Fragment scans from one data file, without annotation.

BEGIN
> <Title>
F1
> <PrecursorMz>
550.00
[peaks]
65.000 186
73.000 143
77.000 69
78.000 67
91.000 999
92.000 87
97.000 69
103.000 64
104.000 66
105.000 71
115.000 116
116.000 66
117.000 361
147.000 75
207.000 96
208.000 74
221.000 61
281.000 65
END

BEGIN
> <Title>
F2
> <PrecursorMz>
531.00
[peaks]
41.000 99
43.000 54
70.000 213
71.000 83
73.000 999
74.000 60
85.000 41
147.000 190
207.000 84
221.000 85
281.000 81
END

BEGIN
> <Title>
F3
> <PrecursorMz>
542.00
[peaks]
41.000 60
42.000 93
43.000 119
45.000 114
58.000 234
71.000 49
73.000 999
75.000 74
91.000 88
99.000 91
119.000 130
147.000 86
148.000 58
327.000 52
401.000 198
402.000 76
403.000 45
END

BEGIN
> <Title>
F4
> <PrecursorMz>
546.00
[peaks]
57.000 65
73.000 999
74.000 89
133.000 45
147.000 329
148.000 51
207.000 81
221.000 171
222.000 51
281.000 126
355.000 88
429.000 52
END

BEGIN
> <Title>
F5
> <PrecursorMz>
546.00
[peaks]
41.000 154
50.000 50
51.000 68
55.000 91
56.000 98
70.000 165
74.000 45
77.000 54
85.000 999
86.000 53
91.000 97
98.000 56
105.000 112
126.000 125
128.000 61
161.000 64
196.000 213
198.000 125
END

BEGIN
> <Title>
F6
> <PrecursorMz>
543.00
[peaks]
43.000 61
44.000 45
59.000 60
70.000 44
73.000 999
79.000 66
91.000 48
105.000 47
155.000 136
163.000 68
193.000 59
251.000 50
253.000 51
267.000 69
325.000 111
341.000 199
342.000 70
343.000 42
END

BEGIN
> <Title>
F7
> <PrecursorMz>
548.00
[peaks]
41.000 104
55.000 186
59.000 63
73.000 131
79.000 93
85.000 69
91.000 576
97.000 173
103.000 91
105.000 999
106.000 174
109.000 80
110.000 127
117.000 92
119.000 174
155.000 99
161.000 94
175.000 77
END

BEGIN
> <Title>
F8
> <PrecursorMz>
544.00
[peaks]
51.000 57
57.000 57
73.000 999
103.000 59
105.000 61
111.000 57
123.000 62
133.000 73
135.000 828
136.000 74
147.000 86
193.000 141
197.000 144
207.000 79
209.000 123
281.000 71
282.000 55
283.000 86
END

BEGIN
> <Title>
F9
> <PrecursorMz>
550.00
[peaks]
43.000 47
57.000 138
71.000 152
73.000 999
74.000 55
85.000 106
97.000 63
147.000 181
149.000 128
207.000 115
208.000 54
221.000 88
267.000 56
281.000 110
341.000 45
355.000 102
356.000 42
429.000 45
END

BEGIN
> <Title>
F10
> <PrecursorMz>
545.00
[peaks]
71.000 84
73.000 999
107.000 60
134.000 46
147.000 364
148.000 64
193.000 110
205.000 49
207.000 149
208.000 112
221.000 586
222.000 129
223.000 55
265.000 48
281.000 144
295.000 144
355.000 59
369.000 56
END

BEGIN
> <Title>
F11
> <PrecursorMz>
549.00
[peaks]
41.000 464
43.000 966
55.000 344
67.000 500
77.000 319
79.000 732
81.000 828
91.000 999
93.000 630
95.000 338
105.000 984
107.000 492
117.000 359
131.000 384
133.000 314
143.000 313
145.000 576
147.000 876
END

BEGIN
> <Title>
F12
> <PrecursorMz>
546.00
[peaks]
43.000 270
81.000 324
91.000 237
93.000 211
95.000 288
97.000 198
105.000 284
111.000 238
117.000 233
121.000 197
128.000 202
129.000 387
135.000 430
141.000 237
143.000 356
144.000 186
149.000 999
207.000 251
END

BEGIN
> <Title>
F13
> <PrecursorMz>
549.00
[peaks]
45.000 110
59.000 131
69.000 101
73.000 85
75.000 194
96.000 153
97.000 89
103.000 103
108.000 129
133.000 204
135.000 329
191.000 172
193.000 179
207.000 999
208.000 213
209.000 131
223.000 106
251.000 89
END

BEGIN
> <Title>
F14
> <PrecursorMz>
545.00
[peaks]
58.000 306
68.000 294
105.000 251
123.000 345
128.000 357
129.000 425
141.000 597
143.000 331
152.000 257
153.000 293
154.000 270
155.000 319
157.000 268
165.000 229
169.000 293
171.000 229
213.000 410
243.000 999
END

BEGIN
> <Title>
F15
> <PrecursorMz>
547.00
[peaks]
50.000 102
52.000 54
53.000 205
64.000 71
65.000 188
76.000 179
77.000 358
79.000 479
80.000 59
81.000 245
82.000 59
91.000 999
92.000 95
93.000 80
103.000 386
105.000 231
107.000 746
122.000 240
END

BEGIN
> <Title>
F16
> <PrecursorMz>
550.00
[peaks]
41.000 165
43.000 191
55.000 135
60.000 415
61.000 92
73.000 314
74.000 58
85.000 999
86.000 55
97.000 76
98.000 399
99.000 42
129.000 106
END

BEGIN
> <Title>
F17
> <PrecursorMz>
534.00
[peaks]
60.000 430
61.000 309
73.000 124
74.000 588
75.000 178
86.000 150
87.000 190
97.000 132
99.000 226
109.000 370
110.000 142
144.000 125
145.000 375
147.000 211
173.000 999
175.000 620
202.000 306
204.000 176
END

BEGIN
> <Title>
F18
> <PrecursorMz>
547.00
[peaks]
73.000 999
74.000 64
96.000 57
133.000 43
147.000 274
148.000 43
149.000 59
207.000 103
221.000 143
281.000 96
355.000 72
END

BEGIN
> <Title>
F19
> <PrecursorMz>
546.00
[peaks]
41.000 199
43.000 90
55.000 122
57.000 64
70.000 56
77.000 112
79.000 67
89.000 83
90.000 93
103.000 53
118.000 93
121.000 73
133.000 174
134.000 138
161.000 437
177.000 69
178.000 999
179.000 113
END

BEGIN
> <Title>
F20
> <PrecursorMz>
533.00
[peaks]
55.000 69
57.000 42
63.000 52
65.000 190
85.000 152
91.000 999
92.000 102
96.000 42
121.000 41
122.000 57
228.000 51
END

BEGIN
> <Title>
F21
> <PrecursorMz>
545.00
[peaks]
50.000 227
51.000 121
63.000 273
64.000 194
65.000 549
66.000 999
67.000 153
77.000 213
79.000 140
85.000 205
92.000 191
93.000 796
99.000 130
105.000 228
121.000 722
133.000 623
134.000 103
148.000 102
END

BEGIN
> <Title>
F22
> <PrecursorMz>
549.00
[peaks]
43.000 941
59.000 59
62.000 50
63.000 57
73.000 999
74.000 82
75.000 53
87.000 48
89.000 129
123.000 50
125.000 79
131.000 51
147.000 125
159.000 89
161.000 66
END

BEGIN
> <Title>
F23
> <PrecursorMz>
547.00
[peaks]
45.000 319
51.000 84
73.000 999
79.000 91
81.000 126
95.000 117
98.000 143
99.000 146
107.000 63
114.000 75
129.000 78
135.000 78
139.000 233
147.000 53
152.000 89
165.000 60
184.000 903
185.000 88
END

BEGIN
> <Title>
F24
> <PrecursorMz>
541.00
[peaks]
40.000 287
41.000 691
42.000 77
50.000 72
51.000 60
53.000 63
57.000 85
68.000 113
69.000 999
70.000 46
91.000 111
98.000 308
99.000 49
119.000 42
END

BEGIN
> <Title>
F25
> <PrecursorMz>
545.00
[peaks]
41.000 68
45.000 162
59.000 105
74.000 300
77.000 999
78.000 68
END

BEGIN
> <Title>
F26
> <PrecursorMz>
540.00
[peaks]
45.000 95
73.000 999
74.000 68
75.000 74
147.000 105
207.000 47
267.000 68
341.000 87
355.000 76
END

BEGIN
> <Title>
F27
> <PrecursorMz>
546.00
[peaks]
41.000 70
51.000 119
65.000 185
66.000 116
77.000 535
78.000 86
79.000 69
94.000 86
95.000 712
105.000 77
107.000 121
121.000 100
123.000 568
133.000 169
134.000 73
151.000 999
152.000 89
162.000 72
END

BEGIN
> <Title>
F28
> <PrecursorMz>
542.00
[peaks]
41.000 54
43.000 403
45.000 81
59.000 77
69.000 64
71.000 475
73.000 732
83.000 56
111.000 41
129.000 999
130.000 113
327.000 90
END

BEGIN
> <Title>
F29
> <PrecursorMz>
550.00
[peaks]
41.000 171
45.000 134
55.000 110
57.000 68
59.000 54
67.000 54
69.000 115
71.000 135
73.000 999
81.000 53
83.000 106
93.000 73
95.000 66
97.000 56
131.000 360
147.000 72
281.000 76
327.000 113
END

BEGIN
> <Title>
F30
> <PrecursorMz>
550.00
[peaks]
43.000 181
57.000 327
70.000 115
71.000 291
73.000 999
85.000 159
97.000 52
99.000 88
105.000 48
143.000 332
147.000 93
END

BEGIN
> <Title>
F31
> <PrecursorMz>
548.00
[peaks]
41.000 339
42.000 191
43.000 205
55.000 261
56.000 268
57.000 271
68.000 141
69.000 405
73.000 999
83.000 169
91.000 208
97.000 132
99.000 225
105.000 190
111.000 142
127.000 349
155.000 142
341.000 127
END

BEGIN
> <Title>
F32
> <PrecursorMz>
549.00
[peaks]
41.000 614
43.000 673
51.000 242
55.000 530
57.000 668
70.000 370
71.000 567
73.000 619
77.000 471
79.000 344
83.000 246
91.000 267
105.000 294
107.000 224
133.000 999
134.000 482
162.000 471
327.000 254
END

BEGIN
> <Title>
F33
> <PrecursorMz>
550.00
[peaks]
41.000 599
43.000 122
55.000 390
56.000 183
57.000 590
67.000 217
69.000 252
89.000 150
95.000 242
109.000 999
110.000 150
118.000 101
121.000 154
135.000 137
137.000 110
139.000 162
154.000 209
207.000 173
END

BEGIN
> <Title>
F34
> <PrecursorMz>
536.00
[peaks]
42.000 213
50.000 604
55.000 463
56.000 486
71.000 220
73.000 391
84.000 533
85.000 467
109.000 440
110.000 366
111.000 421
113.000 219
145.000 598
147.000 318
173.000 999
176.000 476
177.000 220
267.000 393
END

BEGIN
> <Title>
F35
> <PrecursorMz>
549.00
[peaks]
41.000 199
43.000 489
53.000 518
58.000 130
69.000 174
73.000 999
111.000 146
119.000 131
191.000 128
193.000 267
249.000 126
251.000 178
267.000 396
281.000 632
282.000 183
283.000 119
335.000 166
341.000 122
END

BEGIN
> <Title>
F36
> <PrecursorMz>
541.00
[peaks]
41.000 134
43.000 104
55.000 105
77.000 102
79.000 94
91.000 231
97.000 61
103.000 45
104.000 56
105.000 999
106.000 136
END

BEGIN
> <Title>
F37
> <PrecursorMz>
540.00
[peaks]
57.000 111
91.000 42
95.000 50
96.000 43
105.000 63
119.000 69
129.000 59
135.000 61
143.000 61
149.000 999
150.000 92
207.000 77
END

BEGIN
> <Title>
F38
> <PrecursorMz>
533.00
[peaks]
50.000 241
56.000 576
63.000 130
65.000 259
76.000 282
97.000 186
103.000 247
104.000 248
105.000 157
112.000 130
147.000 182
149.000 570
166.000 999
207.000 243
211.000 424
213.000 235
221.000 166
281.000 137
END

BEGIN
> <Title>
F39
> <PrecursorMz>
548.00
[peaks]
60.000 225
62.000 158
63.000 160
73.000 999
87.000 271
115.000 306
129.000 605
135.000 269
139.000 186
141.000 242
147.000 177
149.000 202
159.000 192
176.000 649
178.000 191
211.000 799
213.000 509
226.000 192
END

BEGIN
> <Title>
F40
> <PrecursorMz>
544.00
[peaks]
57.000 158
73.000 103
96.000 237
97.000 121
99.000 169
111.000 121
123.000 100
129.000 320
130.000 244
133.000 118
147.000 295
149.000 999
177.000 103
191.000 100
207.000 303
221.000 104
265.000 101
281.000 243
END

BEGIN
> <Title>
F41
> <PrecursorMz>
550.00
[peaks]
41.000 71
43.000 370
56.000 69
60.000 58
73.000 999
87.000 66
111.000 114
112.000 81
113.000 52
129.000 430
139.000 73
147.000 186
157.000 101
185.000 414
186.000 56
259.000 88
281.000 67
355.000 64
END

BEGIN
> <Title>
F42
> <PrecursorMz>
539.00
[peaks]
41.000 40
65.000 53
91.000 999
92.000 73
104.000 64
105.000 170
147.000 78
161.000 46
END

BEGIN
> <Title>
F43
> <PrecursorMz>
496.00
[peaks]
55.000 141
56.000 155
57.000 771
71.000 288
85.000 89
89.000 281
93.000 89
111.000 80
113.000 194
118.000 177
119.000 300
149.000 999
150.000 111
185.000 84
191.000 156
207.000 121
281.000 100
282.000 84
END

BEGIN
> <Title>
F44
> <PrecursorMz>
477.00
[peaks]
41.000 242
42.000 44
43.000 284
55.000 201
56.000 77
57.000 138
67.000 43
70.000 111
71.000 103
93.000 40
104.000 48
105.000 42
149.000 999
150.000 91
167.000 100
END

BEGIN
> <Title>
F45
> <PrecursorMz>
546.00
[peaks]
51.000 126
58.000 231
65.000 274
73.000 561
79.000 157
93.000 169
95.000 103
103.000 181
105.000 428
115.000 101
119.000 125
121.000 594
131.000 107
133.000 999
134.000 100
138.000 313
161.000 657
204.000 150
END

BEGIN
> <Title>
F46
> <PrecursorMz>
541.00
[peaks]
56.000 151
57.000 179
58.000 108
71.000 174
73.000 135
93.000 68
96.000 75
99.000 68
104.000 104
112.000 75
119.000 62
123.000 58
126.000 62
133.000 149
147.000 79
149.000 999
150.000 89
167.000 266
END

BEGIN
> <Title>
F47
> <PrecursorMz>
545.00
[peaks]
41.000 95
43.000 160
44.000 101
45.000 201
47.000 69
55.000 66
61.000 63
63.000 61
68.000 175
75.000 112
77.000 220
89.000 65
105.000 88
133.000 999
134.000 158
135.000 269
151.000 614
152.000 84
END

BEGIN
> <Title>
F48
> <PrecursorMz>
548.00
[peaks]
50.000 82
51.000 206
52.000 90
63.000 115
65.000 119
77.000 419
78.000 174
79.000 246
91.000 176
103.000 146
105.000 314
107.000 188
115.000 134
117.000 80
119.000 105
133.000 999
134.000 436
162.000 408
END

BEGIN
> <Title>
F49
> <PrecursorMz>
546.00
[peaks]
41.000 94
42.000 90
43.000 538
45.000 142
55.000 61
58.000 276
59.000 77
61.000 51
68.000 168
75.000 98
77.000 171
89.000 58
105.000 67
133.000 999
134.000 143
135.000 245
151.000 536
152.000 68
END

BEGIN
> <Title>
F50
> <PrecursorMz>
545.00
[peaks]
43.000 695
45.000 117
55.000 148
57.000 398
71.000 245
73.000 260
91.000 98
97.000 97
121.000 110
136.000 102
147.000 115
149.000 109
164.000 418
165.000 999
166.000 113
207.000 342
430.000 263
431.000 208
END

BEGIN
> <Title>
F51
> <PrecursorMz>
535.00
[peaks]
41.000 222
43.000 148
44.000 227
56.000 116
57.000 170
67.000 62
96.000 119
97.000 195
127.000 58
145.000 58
147.000 90
149.000 999
150.000 75
167.000 194
207.000 325
208.000 122
209.000 61
281.000 120
END

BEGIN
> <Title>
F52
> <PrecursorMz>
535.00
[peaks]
45.000 141
50.000 361
51.000 334
62.000 211
63.000 334
73.000 252
75.000 202
82.000 177
83.000 317
84.000 175
89.000 441
111.000 252
125.000 999
127.000 341
139.000 412
140.000 262
141.000 146
160.000 252
END

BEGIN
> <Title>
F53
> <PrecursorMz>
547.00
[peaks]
56.000 95
57.000 285
63.000 71
71.000 128
77.000 169
78.000 99
79.000 109
89.000 70
103.000 136
105.000 488
107.000 65
115.000 150
131.000 90
133.000 999
134.000 106
161.000 451
162.000 86
190.000 226
END

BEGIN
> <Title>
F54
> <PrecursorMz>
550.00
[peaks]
57.000 433
61.000 148
62.000 208
63.000 874
65.000 284
72.000 151
73.000 301
85.000 219
88.000 121
91.000 994
98.000 393
99.000 360
100.000 144
119.000 999
126.000 150
134.000 303
162.000 591
164.000 355
END

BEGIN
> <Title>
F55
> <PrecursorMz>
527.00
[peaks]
50.000 146
53.000 182
61.000 85
63.000 70
74.000 186
75.000 199
91.000 133
99.000 808
109.000 318
110.000 103
111.000 84
115.000 80
145.000 420
173.000 999
174.000 114
175.000 678
177.000 124
267.000 65
END

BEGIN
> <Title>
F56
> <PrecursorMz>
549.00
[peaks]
50.000 262
51.000 238
70.000 516
76.000 579
77.000 340
79.000 313
91.000 637
104.000 858
105.000 466
119.000 256
149.000 659
165.000 299
179.000 242
181.000 269
193.000 459
223.000 999
224.000 216
238.000 349
END

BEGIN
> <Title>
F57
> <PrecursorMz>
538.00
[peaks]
40.000 544
43.000 73
44.000 206
45.000 167
53.000 59
58.000 189
59.000 537
61.000 123
68.000 999
79.000 78
92.000 44
93.000 117
END

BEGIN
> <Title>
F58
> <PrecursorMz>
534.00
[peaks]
41.000 278
51.000 184
52.000 130
54.000 471
63.000 123
65.000 242
66.000 111
77.000 248
79.000 237
80.000 165
81.000 117
91.000 469
105.000 122
117.000 238
119.000 999
120.000 123
134.000 183
291.000 207
END

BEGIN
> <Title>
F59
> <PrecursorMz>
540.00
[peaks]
43.000 622
55.000 716
58.000 487
59.000 650
71.000 635
77.000 141
79.000 260
80.000 189
81.000 171
83.000 458
93.000 351
108.000 145
111.000 696
115.000 326
117.000 999
118.000 507
267.000 178
297.000 320
END

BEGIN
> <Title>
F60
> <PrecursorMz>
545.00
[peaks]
41.000 518
42.000 189
43.000 783
44.000 121
55.000 474
57.000 142
59.000 219
67.000 118
69.000 200
74.000 999
75.000 142
83.000 110
87.000 480
101.000 106
115.000 142
141.000 204
142.000 208
143.000 203
END

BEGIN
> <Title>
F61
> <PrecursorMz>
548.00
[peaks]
56.000 139
59.000 70
72.000 43
83.000 81
85.000 999
86.000 42
105.000 112
106.000 97
193.000 119
207.000 88
209.000 59
END

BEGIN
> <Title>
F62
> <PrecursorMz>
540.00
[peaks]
43.000 45
45.000 90
73.000 999
74.000 64
105.000 61
129.000 399
251.000 40
267.000 69
325.000 56
341.000 70
END

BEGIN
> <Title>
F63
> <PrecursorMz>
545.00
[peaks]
43.000 153
45.000 95
57.000 322
59.000 271
71.000 101
73.000 999
85.000 68
87.000 166
99.000 94
127.000 69
133.000 95
147.000 266
159.000 157
161.000 77
281.000 202
282.000 66
295.000 125
327.000 110
END

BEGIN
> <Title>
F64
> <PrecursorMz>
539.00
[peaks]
41.000 179
43.000 358
55.000 616
69.000 128
74.000 999
75.000 203
77.000 132
87.000 628
91.000 388
95.000 119
97.000 160
105.000 467
107.000 268
165.000 169
177.000 138
178.000 845
179.000 166
194.000 199
END

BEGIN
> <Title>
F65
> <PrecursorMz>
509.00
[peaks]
41.000 219
43.000 256
55.000 203
56.000 81
57.000 142
67.000 58
70.000 89
71.000 80
77.000 47
85.000 49
91.000 67
93.000 52
104.000 61
105.000 67
121.000 55
149.000 999
150.000 93
167.000 79
END

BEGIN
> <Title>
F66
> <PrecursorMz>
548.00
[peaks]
41.000 105
43.000 80
55.000 82
56.000 120
57.000 68
73.000 999
74.000 74
79.000 68
95.000 99
109.000 60
111.000 67
135.000 53
147.000 247
148.000 56
207.000 131
221.000 95
281.000 82
355.000 53
END

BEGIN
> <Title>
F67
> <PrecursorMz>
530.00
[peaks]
41.000 190
42.000 42
43.000 208
55.000 123
56.000 58
57.000 81
69.000 49
71.000 51
149.000 999
150.000 90
END

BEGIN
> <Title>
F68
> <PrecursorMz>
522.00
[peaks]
41.000 94
55.000 193
56.000 148
57.000 524
69.000 102
71.000 177
82.000 101
85.000 115
96.000 60
97.000 354
111.000 177
125.000 100
133.000 100
147.000 119
149.000 999
150.000 111
207.000 173
208.000 80
END

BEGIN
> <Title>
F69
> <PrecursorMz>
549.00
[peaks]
41.000 113
43.000 160
45.000 126
47.000 57
59.000 54
61.000 61
69.000 158
73.000 120
75.000 173
96.000 121
97.000 161
115.000 64
133.000 192
191.000 179
207.000 999
208.000 217
209.000 120
223.000 172
END

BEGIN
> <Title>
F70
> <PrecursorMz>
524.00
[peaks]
41.000 142
43.000 42
91.000 999
92.000 78
104.000 55
105.000 114
117.000 41
119.000 290
120.000 41
133.000 41
END

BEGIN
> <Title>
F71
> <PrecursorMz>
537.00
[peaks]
41.000 132
42.000 96
43.000 65
55.000 53
60.000 368
61.000 86
72.000 81
76.000 94
87.000 50
88.000 524
89.000 65
90.000 49
116.000 999
117.000 176
118.000 73
149.000 429
150.000 91
151.000 55
END

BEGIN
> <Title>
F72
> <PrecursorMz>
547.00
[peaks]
43.000 68
44.000 192
57.000 263
71.000 99
73.000 999
74.000 48
85.000 59
91.000 87
97.000 46
107.000 46
147.000 188
221.000 62
281.000 110
END

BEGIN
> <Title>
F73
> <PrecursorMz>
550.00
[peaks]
96.000 55
207.000 999
END

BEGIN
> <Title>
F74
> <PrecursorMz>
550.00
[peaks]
40.000 81
41.000 554
42.000 133
44.000 306
50.000 273
51.000 345
52.000 65
71.000 97
72.000 115
74.000 112
76.000 158
77.000 440
78.000 75
100.000 72
105.000 999
119.000 111
133.000 506
148.000 144
END
